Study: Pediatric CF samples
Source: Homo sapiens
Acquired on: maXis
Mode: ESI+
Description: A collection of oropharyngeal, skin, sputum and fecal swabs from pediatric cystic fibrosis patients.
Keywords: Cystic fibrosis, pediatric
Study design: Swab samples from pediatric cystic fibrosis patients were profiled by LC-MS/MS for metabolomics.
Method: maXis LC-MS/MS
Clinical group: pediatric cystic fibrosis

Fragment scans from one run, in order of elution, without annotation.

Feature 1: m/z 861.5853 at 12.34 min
strong (>30%): 792.591 793.587
medium (5-30%): 133.088 307.133 337.100 443.355 561.330 662.607 680.614 681.608 794.606 814.582 857.653 859.627

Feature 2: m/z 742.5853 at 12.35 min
strong (>30%): 742.587
medium (5-30%): 139.082 146.124 151.107 184.070 240.032 283.259 458.249 487.295 541.793 602.510 615.495 739.557 740.571

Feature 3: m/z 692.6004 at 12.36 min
strong (>30%): 255.231
medium (5-30%): 165.088 177.114 203.182 206.124 207.132 256.233 267.149 404.248 439.313 667.456 667.783 668.125 689.522

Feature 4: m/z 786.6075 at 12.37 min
strong (>30%): 184.073 783.543 786.609
medium (5-30%): 111.083 167.105 211.089 307.155 307.260 471.255 501.280 648.553 758.983 783.601 784.621

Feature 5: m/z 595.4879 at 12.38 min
strong (>30%): 595.485
medium (5-30%): 107.086 131.070 145.100 162.994 177.056 227.197 310.304 313.210 450.359 538.596 592.508 593.529 593.589

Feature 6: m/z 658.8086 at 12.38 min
strong (>30%): 117.090 175.132 233.170 283.262 309.278 329.210 380.241 389.254 447.290 483.357 505.330 621.409 655.525 656.504

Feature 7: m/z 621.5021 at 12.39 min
strong (>30%): 621.506
medium (5-30%): 127.110 135.130 146.105 180.989 183.094 198.995 211.085 254.299 333.213 361.259 618.473 618.505 619.454

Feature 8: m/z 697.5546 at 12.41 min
strong (>30%): 697.555
medium (5-30%): 187.021 195.135 255.229 256.233 383.213 385.199 387.248 401.238 415.282 627.442 695.542
weak (<5%): 205.159 235.181

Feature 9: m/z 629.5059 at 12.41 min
strong (>30%): 345.239
medium (5-30%): 158.962 219.059 226.953 307.258 317.173 318.165 319.192 343.227 345.203 346.239 348.231 495.026 627.464

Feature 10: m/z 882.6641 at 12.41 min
strong (>30%): 882.667
medium (5-30%): 136.092 177.127 191.142 310.287 354.326 471.303 485.208 485.373 495.440 690.548 879.619 879.663 880.653

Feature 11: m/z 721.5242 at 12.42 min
strong (>30%): 609.391 721.523
medium (5-30%): 184.068 223.130 227.201 255.231 283.265 377.227 405.223 464.319 497.272 610.407 667.788 719.548

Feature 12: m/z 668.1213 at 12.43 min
strong (>30%): 117.089 389.253 447.290 505.333 563.373 621.419 668.118
medium (5-30%): 175.132 186.124 233.174 380.243 409.267 438.283 467.305

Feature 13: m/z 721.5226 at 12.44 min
strong (>30%): 609.390 721.524
medium (5-30%): 151.108 216.928 226.952 255.231 403.275 411.352 497.267 498.269 610.407 667.793 718.563 719.559

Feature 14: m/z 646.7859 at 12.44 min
strong (>30%): 255.231 264.265
medium (5-30%): 98.988 117.091 149.133 183.099 186.128 256.237 317.171 345.245 408.765 621.428 643.500 644.478

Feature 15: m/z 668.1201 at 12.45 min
strong (>30%): 186.124 233.174 380.243 389.247 447.292 505.334 563.373 621.420 668.122
medium (5-30%): 175.133 371.239 409.263 438.287 525.349

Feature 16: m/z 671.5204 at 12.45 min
strong (>30%): 387.248 667.789 668.122 668.461 668.791 671.519
medium (5-30%): 359.220 388.251 389.252 667.459 669.116 669.504 669.573
weak (<5%): 415.286

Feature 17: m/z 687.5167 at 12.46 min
strong (>30%): 403.246 687.522
medium (5-30%): 255.228 371.234 401.231 401.258 404.250 622.529 667.469 667.781 668.126 668.473 685.494 685.544

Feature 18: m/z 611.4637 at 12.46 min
strong (>30%): 329.210 609.339
medium (5-30%): 179.108 239.133 240.246 282.307 283.172 301.165 326.213 327.196 327.238 593.315 609.503 611.455

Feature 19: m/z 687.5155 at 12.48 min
strong (>30%): 403.241 404.250 667.791 687.512
medium (5-30%): 115.074 361.235 377.224 403.193 471.377 651.448 667.447 668.123 685.485 685.550

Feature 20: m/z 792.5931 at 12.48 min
strong (>30%): 792.590
medium (5-30%): 95.080 113.132 128.086 183.102 184.072 191.109 283.288 307.261 395.287 788.568 789.568 790.574 790.638

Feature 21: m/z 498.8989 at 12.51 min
strong (>30%): 226.950
medium (5-30%): 90.977 133.087 158.964 175.146 177.126 226.182 230.039 249.072 259.135 261.103 266.092 295.905 365.133

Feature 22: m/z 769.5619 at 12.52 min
strong (>30%): 184.073 262.253 485.291 767.594 769.557
medium (5-30%): 80.949 147.131 226.953 310.304 486.289 572.551 590.554 709.531 765.611

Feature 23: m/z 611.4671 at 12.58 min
strong (>30%): 609.335 609.502
medium (5-30%): 135.118 273.144 283.272 299.155 301.139 311.193 325.210 327.191 327.228 329.201 339.052 611.461

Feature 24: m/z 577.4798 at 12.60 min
strong (>30%): 235.126 577.477
medium (5-30%): 118.124 165.011 175.126 184.883 241.067 346.151 445.365 511.008 557.453 575.399 575.447 575.514

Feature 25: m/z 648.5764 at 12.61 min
strong (>30%): 255.232
medium (5-30%): 256.233 257.239 264.272 307.189 319.192 337.108 646.506
weak (<5%): 147.090 254.213 309.277 338.105 463.975 645.519

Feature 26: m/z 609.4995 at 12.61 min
strong (>30%): 609.505
medium (5-30%): 93.067 95.086 97.100 123.081 158.965 170.035 255.230 283.264 299.160 312.207 325.210 327.227 607.487

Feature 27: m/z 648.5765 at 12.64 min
strong (>30%): 255.232
medium (5-30%): 256.230 264.269 307.191 319.183 337.107 645.502
weak (<5%): 107.087 127.078 221.194 257.243 301.222 329.230 646.489

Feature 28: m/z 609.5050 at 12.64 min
strong (>30%): 609.503
medium (5-30%): 256.233 283.262 325.203 327.229 329.206 607.488
weak (<5%): 95.115 227.088 271.132 311.200 328.234 521.570 606.482

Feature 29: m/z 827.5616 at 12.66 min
strong (>30%): 165.112
medium (5-30%): 139.116 148.089 163.095 166.116 167.100 167.114 183.102 195.141 255.228 365.140 396.367 761.574 825.588

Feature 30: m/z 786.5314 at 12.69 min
strong (>30%): 124.087
medium (5-30%): 123.082 125.091 184.072 307.266 783.579 784.589
weak (<5%): 124.162 126.105 128.095 146.977 247.098 280.260 308.270

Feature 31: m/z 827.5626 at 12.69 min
strong (>30%): 165.113
medium (5-30%): 148.087 163.095 166.099 168.113 216.922 825.570 825.625
weak (<5%): 107.060 164.084 166.203 167.085 255.232 823.586

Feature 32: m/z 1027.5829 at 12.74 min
strong (>30%): 365.136
medium (5-30%): 226.952 366.139 990.195
weak (<5%): 125.104 158.960 175.105 283.266 320.862 367.130 454.397 685.438 686.432 989.717

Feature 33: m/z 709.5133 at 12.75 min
strong (>30%): 297.172 401.230 495.270 496.271 551.326 607.393 608.394 663.452
medium (5-30%): 279.161 365.136 552.330 664.456 706.568 707.502

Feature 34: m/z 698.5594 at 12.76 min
strong (>30%): 307.263 698.557
medium (5-30%): 121.103 163.002 197.008 207.135 256.228 283.262 293.183 384.226 387.247 411.249 695.522 696.534

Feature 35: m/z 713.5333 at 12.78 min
strong (>30%): 401.225 713.533
medium (5-30%): 201.089 319.185 402.232 428.268 431.278 455.316 456.313 501.386 710.564 710.801 711.488 711.555

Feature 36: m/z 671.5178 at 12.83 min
strong (>30%): 387.249 667.785 668.123 668.451 668.788 669.507 671.521
medium (5-30%): 281.246 309.271 310.280 359.212 361.232 385.232 668.009

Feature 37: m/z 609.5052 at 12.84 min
strong (>30%): 609.506
weak (<5%): 157.096 173.118 181.126 255.235 256.235 260.161 283.263 328.230 329.212 336.067 337.098 607.430 607.470

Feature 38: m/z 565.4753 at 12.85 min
strong (>30%): 226.947 565.479
medium (5-30%): 80.946 90.975 147.013 158.962 192.028 251.161 295.198 310.306 311.293 497.393 563.368 563.467

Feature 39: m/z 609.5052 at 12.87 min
strong (>30%): 609.505
weak (<5%): 90.979 135.040 147.123 167.115 200.954 255.228 257.238 283.274 285.278 299.165 325.212 511.412 607.479

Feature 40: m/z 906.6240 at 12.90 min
strong (>30%): 838.632
medium (5-30%): 111.076 124.085 160.082 173.022 189.119 226.952 247.164 307.189 554.377 693.509 839.640 861.613 906.614

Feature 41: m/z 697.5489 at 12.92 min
strong (>30%): 385.237 697.555
medium (5-30%): 135.113 147.115 189.066 207.137 307.265 411.286 413.300 415.279 551.328 597.490 653.509 695.535

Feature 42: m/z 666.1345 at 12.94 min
strong (>30%): 117.091 175.135 186.123 226.951 233.174 380.243 389.251 438.292 447.290 505.341 551.321 563.374 608.388 663.536

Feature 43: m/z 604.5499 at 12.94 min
strong (>30%): 255.231
medium (5-30%): 177.128 256.233 263.157 283.260 291.191 309.280
weak (<5%): 209.084 256.288 261.142 292.200 317.207 365.137 601.515

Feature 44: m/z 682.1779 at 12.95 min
strong (>30%): 117.091 175.134 233.174 389.253 447.288 505.336 563.377 607.385 608.386 621.410 663.455 664.456 679.460
medium (5-30%): 371.236

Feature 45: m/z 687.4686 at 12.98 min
strong (>30%): 438.286 447.290 505.334 563.378 621.419 679.458 685.432 687.466
medium (5-30%): 117.091 186.123 389.249 467.309 467.806 685.533

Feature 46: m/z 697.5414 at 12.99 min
strong (>30%): 168.134 207.137 211.153 256.234 267.155 280.270 307.264 385.238 387.250 411.276 412.286 413.303 623.500 695.550

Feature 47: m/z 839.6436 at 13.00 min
strong (>30%): 839.635
medium (5-30%): 151.117 165.117 175.076 227.123 243.173 267.260 270.249 290.111 290.147 328.219 391.311 430.912 837.610

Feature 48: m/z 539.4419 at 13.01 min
strong (>30%): 227.138
medium (5-30%): 133.103 146.113 164.099 179.144 222.983 228.143 229.152 282.279 284.289 315.940 519.200 536.576 539.441

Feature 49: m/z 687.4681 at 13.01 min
strong (>30%): 389.250 447.292 505.335 563.380 679.457 685.434 687.472
medium (5-30%): 157.124 186.124 380.244 438.287 467.307 621.417 685.532

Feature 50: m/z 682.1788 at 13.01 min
strong (>30%): 117.089 175.134 186.124 215.144 233.174 291.216 365.133 389.252 447.290 505.339 563.377 621.420 679.461 679.534

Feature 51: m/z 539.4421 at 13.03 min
strong (>30%): 227.140
medium (5-30%): 228.146 282.274 537.572
weak (<5%): 94.065 122.106 125.096 200.956 245.186 281.293 284.300 327.924 337.100 536.585

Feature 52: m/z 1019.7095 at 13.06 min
strong (>30%): 117.091 175.134 1016.232 1016.728 1017.231 1017.741 1019.708
medium (5-30%): 115.077 157.120 176.135 234.174 302.212 331.224 853.570

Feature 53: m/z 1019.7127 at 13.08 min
strong (>30%): 1016.226 1016.736 1017.236 1017.744 1019.725
medium (5-30%): 115.074 117.090 157.120 175.134 186.120 244.164 291.215 679.454 737.503

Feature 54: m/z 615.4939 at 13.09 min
strong (>30%): 303.190 329.246 615.490
medium (5-30%): 161.129 207.132 216.918 261.149 275.161 276.162 304.194 330.218 613.340 613.473 613.508

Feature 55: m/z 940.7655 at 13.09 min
strong (>30%): 283.263
medium (5-30%): 219.112 221.140 284.265 362.925 369.011 443.367 467.317 629.393 631.413 683.563 725.486 937.699 940.770

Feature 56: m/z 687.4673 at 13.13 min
strong (>30%): 175.131 233.174 389.250 409.264 438.286 447.293 505.331 563.375 621.417 679.462 687.471
medium (5-30%): 186.124 215.142 496.328

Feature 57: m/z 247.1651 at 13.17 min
strong (>30%): 124.087
medium (5-30%): 107.059 119.085 122.061 147.059 158.084 159.088 160.093 172.085 173.111 186.104 187.095 188.111 232.143

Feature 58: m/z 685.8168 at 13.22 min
strong (>30%): 115.077 117.091 157.121 175.132 186.124 215.145 226.948 233.174 389.248 447.293 505.332 563.374 621.412 679.454

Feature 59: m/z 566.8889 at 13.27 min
strong (>30%): 158.964 226.950
medium (5-30%): 132.000 252.106 262.253 263.252 292.063 292.981 337.115 365.134 366.219 455.173 467.110 502.970

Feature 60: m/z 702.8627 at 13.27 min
strong (>30%): 226.949
medium (5-30%): 158.962 184.073 230.106 260.235 349.052 362.916 363.934 366.181 374.951 430.901 511.786 547.735 699.747

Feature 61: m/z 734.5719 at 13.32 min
strong (>30%): 184.073
medium (5-30%): 166.085 185.072 204.954 244.165 261.163 272.936 408.855 412.857 419.237 474.930 476.918 647.783 734.576
